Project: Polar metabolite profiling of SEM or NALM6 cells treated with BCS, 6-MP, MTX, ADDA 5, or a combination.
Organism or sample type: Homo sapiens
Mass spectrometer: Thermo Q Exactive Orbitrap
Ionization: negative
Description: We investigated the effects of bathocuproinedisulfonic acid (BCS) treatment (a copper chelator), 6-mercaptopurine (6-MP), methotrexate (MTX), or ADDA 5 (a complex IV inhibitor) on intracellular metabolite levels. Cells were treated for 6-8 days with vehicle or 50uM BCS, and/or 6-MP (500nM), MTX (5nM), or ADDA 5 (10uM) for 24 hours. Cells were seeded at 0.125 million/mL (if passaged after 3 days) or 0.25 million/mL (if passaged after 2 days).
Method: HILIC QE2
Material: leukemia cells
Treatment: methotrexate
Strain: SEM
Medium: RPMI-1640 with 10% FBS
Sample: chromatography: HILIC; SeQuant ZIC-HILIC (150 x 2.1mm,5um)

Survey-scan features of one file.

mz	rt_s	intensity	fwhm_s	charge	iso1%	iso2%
136.053	389	2.8e5	10	-	-	-
171.069	389	2.8e5	10	-	-	-
401.058	389	2.8e5	7	-	-	-
159.069	389	2.1e5	10	-	-	-
394.759	390	3.2e5	10	-	-	-
395.945	390	3.1e5	13	-	-	-
641.945	390	2.2e5	5	-	-	-
110.992	390	2.3e6	16	-	-	-
198.015	390	7.5e5	21	-	-	-
205.987	390	6.0e5	6	-	-	-
200.018	390	5.1e5	12	-	-	-
164.990	390	4.2e5	12	-	-	-
170.021	390	2.7e5	12	-	-	-
230.982	390	2.7e5	4	-	-	-
217.987	390	2.7e5	4	-	-	-
363.997	392	2.8e6	6	-	-	-
586.993	392	2.4e6	3	1	24	7
555.021	392	2.2e6	3	1	27	7
246.024	392	2.2e6	3	1	10	3
390.037	392	2.1e6	3	-	-	-
726.995	392	2.0e6	6	1	31	-
351.012	392	1.9e6	5	1	14	10
198.991	392	1.7e6	22	-	-	-
367.007	392	1.5e6	6	1	21	7
436.046	392	1.5e6	3	1	19	-
165.042	392	1.4e6	9	-	-	-
426.937	392	1.1e6	3	1	12	11
199.983	392	1.0e6	22	-	-	-
537.009	392	9.9e5	6	1	20	-
98.743	392	9.6e5	6	-	-	-
379.978	392	9.6e5	3	-	-	-
126.987	392	9.6e5	13	-	-	-
812.923	392	9.0e5	6	-	-	-
413.084	392	8.4e5	3	1	11	-
87.885	392	8.3e5	6	-	-	-
121.001	392	8.1e5	10	-	-	-
408.047	392	7.6e5	3	-	-	-
154.964	392	7.5e5	6	-	-	-
398.955	392	7.5e5	3	-	-	-
382.966	392	7.2e5	4	-	-	-
151.982	392	6.9e5	7	-	-	-
124.990	392	6.7e5	6	-	-	-
316.040	392	6.3e5	4	1	17	-
594.979	392	6.1e5	4	-	-	-
213.992	392	5.9e5	9	-	-	-
135.988	392	5.9e5	6	-	-	-
373.022	392	5.8e5	4	-	-	-
625.951	392	5.7e5	6	-	-	-
364.062	392	5.1e5	4	-	-	-
243.990	392	4.7e5	4	-	-	-
124.995	392	4.6e5	6	-	-	-
108.005	392	4.5e5	7	-	-	-
152.986	392	4.5e5	6	-	-	-
185.970	392	4.4e5	6	-	-	-
256.047	392	4.1e5	4	-	-	-
363.037	392	4.0e5	4	-	-	-
123.016	392	4.0e5	10	-	-	-
427.054	392	3.9e5	3	-	-	-
378.970	392	3.6e5	4	-	-	-
233.016	392	3.3e5	6	-	-	-
321.985	392	3.3e5	7	-	-	-
277.996	392	3.2e5	6	-	-	-
192.031	392	3.2e5	6	-	-	-
443.096	392	3.1e5	5	-	-	-
286.919	392	3.1e5	6	-	-	-
87.884	392	2.9e5	4	-	-	-
390.050	392	2.8e5	5	-	-	-
168.014	392	2.7e5	12	-	-	-
167.989	392	2.7e5	6	-	-	-
407.029	392	2.5e5	7	-	-	-
171.989	392	2.5e5	9	-	-	-
107.992	392	2.5e5	10	-	-	-
130.089	392	2.5e5	12	-	-	-
212.057	392	2.3e5	9	-	-	-
151.053	392	2.2e5	22	-	-	-
126.021	392	2.1e5	12	-	-	-
553.004	392	2.1e5	6	-	-	-
372.026	392	2.1e5	6	-	-	-
248.002	392	2.0e5	6	-	-	-
151.995	392	2.0e5	12	-	-	-
244.008	392	2.0e5	5	-	-	-
233.031	393	2.0e6	3	-	-	-
226.997	393	1.1e6	3	-	-	-
145.053	393	3.0e5	4	-	-	-
272.002	395	7.3e5	4	-	-	-
212.076	396	6.0e5	19	-	-	-
187.023	399	1.2e6	4	-	-	-
246.023	399	1.2e6	4	1	14	-
390.038	399	1.0e6	4	-	-	-
309.985	399	5.8e5	4	-	-	-
130.042	399	4.3e5	12	-	-	-
262.989	399	2.8e5	6	-	-	-
373.022	399	2.8e5	5	-	-	-
118.043	399	2.8e5	10	-	-	-
274.998	399	2.5e5	5	-	-	-
123.010	401	2.8e5	19	-	-	-
350.976	402	2.6e6	3	1	14	8
111.010	402	2.1e6	4	-	-	-
272.002	402	1.8e6	4	-	-	-
233.031	402	1.6e6	4	-	-	-
112.990	402	1.1e6	4	-	-	-
273.977	402	7.5e5	7	-	-	-
380.986	402	7.2e5	5	-	-	-
110.026	402	4.2e5	10	-	-	-
227.005	402	3.3e5	6	-	-	-
170.996	402	3.2e5	6	-	-	-
154.986	402	3.0e5	6	-	-	-
226.997	402	2.8e5	5	-	-	-
115.005	402	2.1e5	6	-	-	-
233.982	403	2.7e5	7	-	-	-
330.047	403	2.1e5	3	-	-	-
335.017	405	2.8e6	10	1	16	-
394.944	405	2.2e6	3	-	-	-
394.939	405	1.7e6	4	-	-	-
351.012	405	1.6e6	10	1	20	-
246.023	405	1.5e6	3	1	15	-
390.037	405	1.0e6	3	-	-	-
245.972	405	7.8e5	7	-	-	-
382.966	405	5.8e5	3	-	-	-
316.040	405	5.4e5	4	1	14	-
394.930	405	5.3e5	4	-	-	-
261.010	405	5.0e5	3	-	-	-
139.007	405	4.7e5	4	-	-	-
154.982	405	3.2e5	4	-	-	-
247.012	405	3.0e5	3	-	-	-
161.037	405	3.0e5	6	-	-	-
593.979	405	3.0e5	7	-	-	-
813.926	405	2.8e5	4	-	-	-
553.004	405	2.1e5	4	-	-	-
394.987	408	5.4e5	8	-	-	-
122.993	410	2.1e6	6	-	-	-
245.972	410	1.2e6	4	-	-	-
109.042	410	9.8e5	13	-	-	-
277.943	410	8.8e5	6	-	-	-
227.005	410	4.5e5	4	-	-	-
261.996	410	3.6e5	6	-	-	-
172.025	410	2.5e5	13	-	-	-
262.989	410	2.4e5	6	-	-	-
171.989	410	2.2e5	21	-	-	-
273.976	411	1.4e6	4	-	-	-
303.975	411	1.3e6	4	1	13	-
275.979	411	1.1e6	4	-	-	-
274.000	411	1.1e6	4	-	-	-
232.974	411	8.4e5	4	-	-	-
205.987	411	6.9e5	6	-	-	-
261.981	411	6.7e5	4	-	-	-
200.018	411	5.9e5	9	-	-	-
233.982	411	5.0e5	5	1	18	-
242.982	411	4.6e5	4	-	-	-
245.981	411	3.9e5	5	-	-	-
217.987	411	3.4e5	7	-	-	-
230.982	411	2.5e5	5	-	-	-
244.974	411	2.5e5	5	-	-	-
391.033	414	2.8e6	4	1	9	1
217.021	414	2.4e6	6	-	-	-
182.010	414	2.1e6	6	-	-	-
726.996	414	2.1e6	4	1	32	20
426.938	414	2.0e6	3	1	10	7
351.012	414	1.8e6	6	1	16	8
273.977	414	1.6e6	2	1	16	11
586.993	414	1.3e6	4	1	18	12
409.044	414	1.3e6	4	1	14	-
367.007	414	1.3e6	4	1	10	5
277.944	414	1.3e6	2	-	-	-
350.976	414	1.3e6	6	1	23	17
625.951	414	1.3e6	3	1	29	15
410.960	414	1.2e6	3	-	-	-
261.966	414	1.2e6	4	-	-	-
641.945	414	1.1e6	3	1	28	-
272.002	414	1.1e6	3	1	11	-
246.024	414	1.0e6	3	1	12	-
395.170	414	8.7e5	6	-	-	-
261.981	414	8.6e5	2	-	-	-
187.023	414	8.1e5	6	-	-	-
128.037	414	7.6e5	9	-	-	-
232.974	414	7.6e5	2	-	-	-
98.743	414	7.3e5	6	-	-	-
154.964	414	7.2e5	6	-	-	-
151.982	414	7.2e5	4	-	-	-
245.039	414	7.1e5	3	-	-	-
390.037	414	7.0e5	4	-	-	-
233.982	414	6.9e5	2	-	-	-
121.001	414	6.0e5	7	-	-	-
83.025	414	5.8e5	9	-	-	-
154.982	414	5.7e5	6	-	-	-
255.233	414	5.7e5	7	-	-	-
283.264	414	5.6e5	3	-	-	-
213.982	414	5.4e5	7	-	-	-
168.985	414	5.3e5	12	-	-	-
398.957	414	5.3e5	3	-	-	-
165.042	414	5.0e5	6	-	-	-
242.982	414	4.7e5	2	-	-	-
492.932	414	4.6e5	3	-	-	-
379.979	414	4.6e5	4	-	-	-
366.987	414	4.6e5	4	1	14	-
127.005	414	4.6e5	4	-	-	-
193.009	414	4.6e5	7	-	-	-
135.988	414	4.2e5	7	-	-	-
137.037	414	4.2e5	7	-	-	-
321.001	414	4.2e5	3	1	9	-
185.970	414	4.1e5	9	-	-	-
416.948	414	4.0e5	3	1	21	-
170.996	414	4.0e5	10	-	-	-
126.021	414	3.9e5	6	-	-	-
594.980	414	3.8e5	4	-	-	-
408.047	414	3.7e5	3	-	-	-
261.949	414	3.7e5	3	-	-	-
365.976	414	3.7e5	4	-	-	-
148.053	414	3.6e5	12	-	-	-
426.955	414	3.6e5	3	-	-	-
227.006	414	3.6e5	3	-	-	-
121.031	414	3.6e5	7	-	-	-
436.045	414	3.4e5	4	1	27	-
139.007	414	3.4e5	4	-	-	-
154.986	414	3.4e5	6	-	-	-
152.037	414	3.3e5	6	-	-	-
161.037	414	3.3e5	4	-	-	-
122.026	414	3.1e5	6	-	-	-
140.037	414	3.1e5	4	-	-	-
139.024	414	3.1e5	6	-	-	-
276.072	414	3.0e5	6	-	-	-
199.023	414	3.0e5	4	-	-	-
165.998	414	3.0e5	6	-	-	-
200.998	414	2.9e5	6	-	-	-
366.971	414	2.9e5	3	-	-	-
130.089	414	2.8e5	7	-	-	-
291.008	414	2.8e5	4	-	-	-
157.125	414	2.7e5	9	-	-	-
148.995	414	2.7e5	6	-	-	-
153.032	414	2.6e5	4	-	-	-
243.990	414	2.5e5	6	-	-	-
330.047	414	2.5e5	6	-	-	-
168.014	414	2.5e5	6	-	-	-
337.013	414	2.4e5	6	-	-	-
593.979	414	2.3e5	6	-	-	-
91.030	414	2.3e5	6	-	-	-
154.998	414	2.3e5	6	-	-	-
322.980	414	2.3e5	4	-	-	-
248.078	414	2.3e5	6	-	-	-
271.035	414	2.2e5	4	-	-	-
212.057	414	2.2e5	4	-	-	-
185.988	414	2.2e5	4	-	-	-
115.078	414	2.1e5	6	-	-	-
165.068	414	2.1e5	4	-	-	-
121.053	414	2.1e5	6	-	-	-
408.060	414	2.1e5	4	-	-	-
378.970	414	2.1e5	4	-	-	-
121.042	414	2.0e5	6	-	-	-
303.975	415	1.7e6	2	1	16	7
275.980	415	1.5e6	2	-	-	-
111.010	415	2.2e6	6	-	-	-
233.031	415	1.7e6	6	1	7	-
145.016	415	1.2e6	6	-	-	-
85.030	415	1.1e6	6	-	-	-
380.986	415	1.0e6	4	1	20	9
226.997	415	8.9e5	3	-	-	-
190.037	415	8.6e5	6	-	-	-
112.990	415	8.4e5	6	-	-	-
75.009	415	8.1e5	6	-	-	-
106.997	415	7.7e5	5	-	-	-
101.025	415	7.5e5	6	-	-	-
383.047	415	7.0e5	3	-	-	-
89.024	415	6.6e5	6	-	-	-
71.014	415	6.0e5	6	-	-	-
163.026	415	5.9e5	6	-	-	-
83.014	415	5.6e5	6	-	-	-
209.031	415	5.1e5	6	-	-	-
130.024	415	4.9e5	6	-	-	-
537.009	415	4.5e5	4	1	32	-
316.040	415	4.5e5	4	1	29	-
102.020	415	4.4e5	6	-	-	-
105.020	415	4.4e5	9	-	-	-
365.036	415	4.1e5	4	-	-	-
135.031	415	4.1e5	9	-	-	-
117.021	415	4.0e5	6	-	-	-
98.025	415	4.0e5	7	-	-	-
177.042	415	3.4e5	9	-	-	-
115.005	415	3.3e5	6	-	-	-
110.026	415	3.1e5	9	-	-	-
161.010	415	2.9e5	6	-	-	-
337.042	415	2.9e5	3	-	-	-
130.016	415	2.8e5	6	-	-	-
228.994	415	2.8e5	3	-	-	-
181.027	415	2.7e5	6	-	-	-
208.987	415	2.5e5	6	-	-	-
94.981	415	2.5e5	6	-	-	-
88.004	415	2.4e5	9	-	-	-
256.047	415	2.3e5	6	-	-	-
355.053	415	2.1e5	3	-	-	-
88.988	415	2.0e5	6	-	-	-
555.021	417	1.2e6	6	1	21	-
196.980	417	3.2e5	6	-	-	-
246.024	420	5.3e5	3	-	-	-
129.021	421	2.9e6	4	-	-	-
226.997	421	3.3e5	4	-	-	-
335.017	427	2.1e6	7	1	13	9
181.993	427	2.0e6	9	1	7	-
217.021	427	2.0e6	7	1	11	-
758.970	427	1.7e6	6	1	41	19
276.988	427	1.5e6	6	1	11	-
351.012	427	1.2e6	7	1	16	-
143.000	427	1.2e6	9	-	-	-
260.993	427	1.2e6	6	1	9	8
152.990	427	1.1e6	13	-	-	-
726.996	427	7.8e5	6	-	-	-
187.023	427	6.2e5	6	-	-	-
199.983	427	5.7e5	10	-	-	-
394.944	427	5.4e5	7	-	-	-
394.939	427	5.0e5	6	1	14	-
426.938	427	4.9e5	6	-	-	-
283.265	427	4.2e5	6	1	19	-
165.042	427	4.0e5	9	-	-	-
246.024	427	3.8e5	5	-	-	-
126.987	427	3.5e5	7	-	-	-
261.010	427	2.6e5	6	-	-	-
812.923	427	2.5e5	7	-	-	-
108.005	427	2.2e5	9	-	-	-
780.952	427	2.1e5	4	-	-	-
416.948	427	2.1e5	9	-	-	-
213.982	427	2.0e5	13	-	-	-
355.053	429	1.3e6	4	1	13	3
337.042	429	4.9e5	6	-	-	-
394.988	429	2.7e5	9	-	-	-
212.076	429	5.3e5	9	-	-	-
245.039	429	4.6e5	9	1	15	-
323.063	430	1.3e6	5	1	13	-
382.966	430	1.1e6	6	-	-	-
363.038	430	9.1e5	5	1	14	88
255.233	430	5.6e5	9	1	20	-
248.078	430	4.8e5	6	-	-	-
335.043	430	3.4e5	4	-	-	-
291.036	430	2.6e5	6	-	-	-
637.076	430	2.5e5	4	-	-	-
381.049	430	2.4e5	6	-	-	-
362.042	430	2.1e5	6	-	-	-
138.021	430	2.5e6	9	-	-	-
321.001	430	1.1e6	4	-	-	-
182.011	430	8.4e5	9	1	9	-
313.104	430	7.2e5	6	1	12	-
274.057	430	7.1e5	4	1	12	-
116.073	430	6.5e5	9	-	-	-
385.090	430	6.4e5	6	-	-	-
256.047	430	6.1e5	6	1	12	-
137.037	430	5.9e5	12	-	-	-
171.079	430	5.1e5	7	-	-	-
183.078	430	5.1e5	10	-	-	-
287.041	430	4.7e5	6	1	14	-
213.089	430	4.7e5	7	-	-	-
135.031	430	4.2e5	13	-	-	-
269.078	430	3.9e5	4	-	-	-
465.070	430	3.7e5	4	-	-	-
133.042	430	3.6e5	6	-	-	-
342.095	430	3.5e5	4	-	-	-
271.057	430	3.1e5	4	-	-	-
201.027	430	3.0e5	9	-	-	-
152.037	430	2.8e5	13	-	-	-
283.094	430	2.5e5	6	-	-	-
413.084	430	2.5e5	6	1	13	-
157.125	430	2.3e5	9	-	-	-
292.068	430	2.3e5	6	-	-	-
303.084	430	2.1e5	5	-	-	-
274.000	432	2.4e6	4	1	11	-
128.037	432	1.9e6	10	-	-	-
163.026	432	1.8e6	7	-	-	-
229.987	432	1.6e6	3	-	-	-
109.042	432	1.2e6	9	-	-	-
121.001	432	1.1e6	6	-	-	-
230.011	432	9.6e5	3	-	-	-
273.073	432	9.2e5	4	1	11	-
150.069	432	9.1e5	9	-	-	-
122.087	432	8.3e5	12	-	-	-
233.031	432	7.6e5	5	-	-	-
190.037	432	6.5e5	9	-	-	-
152.084	432	5.9e5	9	-	-	-
169.063	432	5.9e5	9	-	-	-
255.063	432	5.8e5	4	-	-	-
112.990	432	3.6e5	7	-	-	-
125.026	432	3.6e5	6	-	-	-
241.021	432	3.5e5	4	-	-	-
378.988	432	3.4e5	3	-	-	-
273.977	432	3.3e5	3	-	-	-
383.047	432	3.2e5	6	-	-	-
275.980	432	3.1e5	3	-	-	-
121.031	432	3.0e5	13	-	-	-
303.975	432	2.9e5	3	-	-	-
122.993	432	2.8e5	13	-	-	-
102.020	432	2.7e5	7	-	-	-
202.073	432	2.6e5	9	-	-	-
272.002	432	2.4e5	7	-	-	-
122.026	432	2.3e5	13	-	-	-
154.072	432	2.2e5	9	-	-	-
149.037	432	2.2e5	6	-	-	-
209.031	432	2.1e5	7	-	-	-
230.068	432	2.1e5	5	-	-	-
247.027	434	3.1e5	10	-	-	-
147.031	436	2.5e6	9	-	-	-
114.057	436	2.0e6	4	-	-	-
87.009	436	1.7e6	7	-	-	-
99.009	436	1.7e6	4	-	-	-
89.024	436	1.6e6	7	-	-	-
